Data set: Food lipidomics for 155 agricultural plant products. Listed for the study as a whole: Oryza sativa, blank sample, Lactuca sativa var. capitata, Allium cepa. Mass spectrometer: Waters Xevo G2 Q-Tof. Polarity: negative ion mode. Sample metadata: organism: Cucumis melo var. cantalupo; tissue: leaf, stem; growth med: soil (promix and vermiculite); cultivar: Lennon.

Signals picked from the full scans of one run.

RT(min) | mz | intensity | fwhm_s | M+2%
6.33 | 902.6820 | 3.3e2 | 3 | -
6.34 | 1074.7477 | 2.7e2 | 2 | -
6.35 | 299.2028 | 4.5e2 | 2 | -
6.36 | 586.5108 | 2.1e2 | 3 | -
6.36 | 743.6528 | 3.0e2 | 2 | -
6.36 | 914.6698 | 3.0e2 | 4 | -
6.36 | 123.0579 | 3.0e2 | 2 | -
6.36 | 726.6612 | 6.7e2 | 4 | -
6.36 | 322.7189 | 3.6e2 | 2 | -
6.36 | 1056.7666 | 2.5e2 | 4 | -
6.36 | 939.5431 | 2.3e2 | 4 | -
6.36 | 830.6486 | 2.3e2 | 2 | -
6.37 | 886.6764 | 4.5e2 | 2 | -
6.37 | 525.5079 | 2.8e2 | 3 | -
6.37 | 774.6730 | 2.3e2 | 4 | -
6.37 | 101.9361 | 2.1e2 | 3 | -
6.38 | 695.4706 | 4.6e2 | 3 | -
6.38 | 746.6408 | 4.1e2 | 4 | -
6.38 | 826.6278 | 3.6e2 | 4 | -
6.38 | 828.6462 | 6.7e2 | 6 | -
6.38 | 672.4745 | 2.9e2 | 3 | -
6.39 | 727.6593 | 4.7e2 | 2 | -
6.39 | 453.4675 | 3.7e2 | 2 | -
6.39 | 875.6490 | 2.6e2 | 1 | -
6.39 | 773.6577 | 5.6e2 | 5 | -
6.39 | 870.6275 | 5.3e2 | 4 | -
6.39 | 757.6746 | 4.4e2 | 3 | -
6.39 | 692.4478 | 3.3e2 | 3 | -
6.39 | 1464.8782 | 2.0e2 | 2 | -
6.39 | 670.4468 | 4.0e2 | 3 | -
6.39 | 716.6305 | 3.7e2 | 4 | -
6.39 | 148.0535 | 2.2e2 | 1 | -
6.40 | 1055.7642 | 3.6e2 | 6 | -
6.40 | 764.5990 | 2.6e2 | 3 | -
6.40 | 1444.9242 | 5.3e2 | 3 | -
6.40 | 142.8848 | 3.2e2 | 4 | -
6.40 | 747.6505 | 2.1e2 | 4 | -
6.40 | 748.6438 | 2.1e2 | 2 | -
6.40 | 694.6316 | 2.0e2 | 3 | -
6.41 | 127.0531 | 2.1e2 | 3 | -
6.41 | 322.7189 | 3.2e2 | 2 | -
6.41 | 121.0393 | 2.5e2 | 3 | -
6.41 | 136.0510 | 2.2e2 | 2 | -
6.41 | 144.8815 | 4.7e2 | 2 | -
6.41 | 134.8939 | 2.2e2 | 3 | -
6.41 | 672.4523 | 1.9e2 | 2 | -
6.42 | 320.7143 | 6.6e2 | 2 | -
6.42 | 137.0109 | 2.5e2 | 6 | -
6.42 | 1007.7735 | 4.7e2 | 1 | -
6.42 | 802.5597 | 2.6e2 | 2 | -
6.43 | 1055.7857 | 2.4e2 | 2 | -
6.43 | 134.0337 | 2.0e2 | 4 | -
6.43 | 722.6633 | 2.2e2 | 2 | -
6.44 | 144.8846 | 5.6e2 | 3 | -
6.44 | 937.5230 | 4.6e2 | 1 | -
6.44 | 1068.7440 | 2.5e2 | 2 | -
6.44 | 133.0137 | 1.9e2 | 2 | -
6.45 | 320.7172 | 5.1e2 | 4 | -
6.45 | 670.4561 | 4.5e2 | 2 | -
6.45 | 142.8824 | 3.8e2 | 3 | -
6.45 | 697.4886 | 2.7e2 | 3 | -
6.45 | 884.6502 | 2.2e2 | 1 | -
6.45 | 785.6601 | 6.7e2 | 2 | -
6.46 | 853.6382 | 5.1e2 | 2 | -
6.46 | 1073.7476 | 4.6e2 | 2 | -
6.46 | 869.6125 | 3.7e2 | 2 | -
6.46 | 110.0387 | 1.9e2 | 1 | -
6.46 | 730.6344 | 4.8e2 | 2 | -
6.47 | 1444.9001 | 2.1e2 | 3 | -
6.47 | 199.8073 | 4.0e2 | 7 | -
6.47 | 101.9358 | 3.7e2 | 3 | -
6.47 | 951.5251 | 2.6e2 | 3 | -
6.47 | 136.0530 | 2.5e2 | 4 | -
6.47 | 322.7118 | 3.8e2 | 1 | -
6.47 | 883.6590 | 1.9e2 | 2 | -
6.48 | 729.6392 | 4.0e2 | 4 | -
6.48 | 219.8417 | 3.4e2 | 2 | -
6.48 | 134.0365 | 2.6e2 | 4 | -
6.49 | 826.6241 | 2.7e2 | 3 | -
6.49 | 694.4496 | 4.5e2 | 3 | -
6.49 | 159.9811 | 3.5e2 | 2 | -
6.49 | 670.4576 | 4.4e2 | 2 | -
6.50 | 109.0397 | 6.7e2 | 2 | -
6.50 | 322.7193 | 2.4e2 | 2 | -
6.50 | 938.5313 | 6.5e2 | 2 | -
6.50 | 221.8399 | 1.9e2 | 3 | -
6.51 | 870.6029 | 3.2e2 | 2 | -
6.51 | 1031.7928 | 4.6e2 | 3 | -
6.51 | 696.4700 | 3.0e2 | 3 | -
6.51 | 886.6935 | 2.6e2 | 2 | -
6.51 | 902.6714 | 2.0e2 | 2 | -
6.52 | 952.6257 | 3.2e2 | 4 | -
6.52 | 133.0387 | 2.1e2 | 2 | -
6.52 | 937.5320 | 5.1e2 | 5 | -
6.52 | 985.7499 | 3.5e2 | 3 | -
6.52 | 868.6431 | 2.8e2 | 2 | -
6.52 | 868.5837 | 2.3e2 | 2 | -
6.52 | 885.6714 | 4.1e2 | 3 | -
6.52 | 199.8027 | 2.7e2 | 2 | -
6.52 | 125.0366 | 1.9e2 | 2 | -
6.53 | 320.7137 | 4.5e2 | 1 | -
6.53 | 695.4595 | 4.5e2 | 2 | -
6.53 | 692.4341 | 2.0e2 | 2 | -
6.53 | 917.6569 | 4.0e2 | 3 | -
6.53 | 159.9768 | 3.8e2 | 2 | -
6.53 | 146.9683 | 2.2e2 | 3 | -
6.55 | 954.5737 | 4.8e2 | 2 | -
6.55 | 1442.8997 | 4.6e2 | 3 | -
6.55 | 914.6546 | 3.0e2 | 2 | -
6.55 | 954.6167 | 2.3e2 | 3 | -
6.55 | 695.4722 | 4.8e2 | 4 | -
6.55 | 867.6676 | 4.5e2 | 3 | -
6.55 | 955.5920 | 4.2e2 | 1 | -
6.55 | 939.6387 | 3.0e2 | 3 | -
6.55 | 134.0396 | 2.1e2 | 3 | -
6.55 | 101.9370 | 2.0e2 | 3 | -
6.56 | 764.6091 | 6.2e2 | 3 | -
6.56 | 1031.7628 | 5.6e2 | 2 | -
6.56 | 939.6511 | 3.1e2 | 3 | -
6.56 | 756.4464 | 2.8e2 | 2 | -
6.57 | 764.5866 | 2.3e2 | 4 | -
6.57 | 937.5222 | 3.2e2 | 3 | -
6.57 | 1417.9217 | 2.8e2 | 5 | -
6.57 | 127.0500 | 2.7e2 | 2 | -
6.57 | 670.4530 | 4.3e2 | 5 | -
6.57 | 672.4636 | 3.7e2 | 2 | -
6.57 | 802.5578 | 3.0e2 | 2 | -
6.57 | 955.4998 | 2.3e2 | 3 | -
6.58 | 1032.7654 | 6.4e2 | 3 | -
6.58 | 732.4473 | 2.6e2 | 4 | -
6.58 | 952.6385 | 3.3e2 | 3 | -
6.58 | 219.8428 | 3.3e2 | 3 | -
6.58 | 122.0383 | 1.9e2 | 3 | -
6.60 | 136.0491 | 2.6e2 | 2 | -
6.60 | 106.0419 | 2.4e2 | 4 | -
6.60 | 890.6702 | 2.2e2 | 2 | -
6.60 | 545.5000 | 2.2e2 | 2 | -
6.60 | 255.8224 | 1.9e2 | 3 | -
6.60 | 868.6177 | 2.1e2 | 2 | -
6.61 | 144.8834 | 4.6e2 | 3 | -
6.61 | 870.6207 | 4.3e2 | 4 | -
6.61 | 299.2020 | 4.1e2 | 3 | -
6.61 | 763.5978 | 2.4e2 | 2 | -
6.61 | 697.4814 | 2.2e2 | 2 | -
6.61 | 696.4738 | 2.3e2 | 3 | -
6.61 | 741.6827 | 6.1e2 | 2 | -
6.61 | 1445.9267 | 5.1e2 | 4 | -
6.61 | 731.6483 | 3.7e2 | 2 | -
6.62 | 1441.9036 | 6.9e2 | 1 | -
6.62 | 672.4601 | 4.2e2 | 2 | -
6.62 | 545.4881 | 3.1e2 | 2 | -
6.62 | 116.9288 | 2.0e2 | 4 | -
6.62 | 322.7180 | 3.6e2 | 4 | -
6.62 | 1059.7704 | 3.0e2 | 2 | -
6.63 | 1419.9068 | 2.1e2 | 2 | -
6.63 | 180.8379 | 5.3e2 | 3 | -
6.63 | 730.6534 | 4.6e2 | 2 | -
6.63 | 142.8849 | 2.8e2 | 1 | -
6.64 | 670.4611 | 4.1e2 | 3 | -
6.64 | 889.6969 | 3.5e2 | 4 | -
6.64 | 101.9366 | 2.8e2 | 3 | -
6.64 | 868.6154 | 2.4e2 | 2 | -
6.64 | 465.4643 | 6.1e2 | 1 | -
6.64 | 221.8435 | 4.4e2 | 2 | -
6.64 | 1031.7637 | 4.2e2 | 2 | -
6.64 | 741.6903 | 4.1e2 | 2 | -
6.64 | 537.5270 | 4.1e2 | 2 | -
6.64 | 757.6715 | 5.1e2 | 3 | -
6.64 | 981.7602 | 3.4e2 | 4 | -
6.64 | 695.4488 | 3.0e2 | 2 | -
6.65 | 904.6854 | 4.4e2 | 2 | -
6.65 | 938.5385 | 4.3e2 | 8 | -
6.65 | 877.6654 | 4.6e2 | 4 | -
6.65 | 1031.7888 | 4.0e2 | 2 | -
6.65 | 534.4958 | 2.9e2 | 2 | -
6.65 | 1057.8079 | 2.1e2 | 4 | -
6.66 | 617.5497 | 3.3e2 | 5 | -
6.66 | 951.5059 | 2.5e2 | 4 | -
6.66 | 1302.7540 | 3.7e2 | 2 | -
6.66 | 1418.9068 | 2.6e2 | 1 | -
6.67 | 937.5288 | 5.2e2 | 3 | -
6.67 | 618.5636 | 2.4e2 | 3 | -
6.67 | 878.6815 | 2.0e2 | 2 | -
6.67 | 721.4598 | 1.9e2 | 2 | -
6.67 | 693.4516 | 7.2e2 | 18 | -
6.67 | 134.0366 | 4.2e2 | 2 | -
6.67 | 219.8462 | 3.0e2 | 5 | -
6.67 | 878.6624 | 2.5e2 | 3 | -
6.67 | 1441.9421 | 2.5e2 | 1 | -
6.67 | 756.4449 | 2.4e2 | 2 | -
6.67 | 123.0551 | 2.1e2 | 3 | -
6.68 | 752.6843 | 2.6e2 | 2 | -
6.68 | 144.9249 | 2.4e2 | 2 | -
6.68 | 754.4304 | 2.9e2 | 3 | -
6.68 | 162.8424 | 2.4e2 | 1 | -
6.69 | 101.9340 | 2.2e2 | 2 | -
6.69 | 855.6444 | 3.5e2 | 2 | -
6.69 | 694.4555 | 3.5e2 | 5 | -
6.69 | 322.7200 | 3.2e2 | 4 | -
6.69 | 695.4623 | 5.4e2 | 3 | -
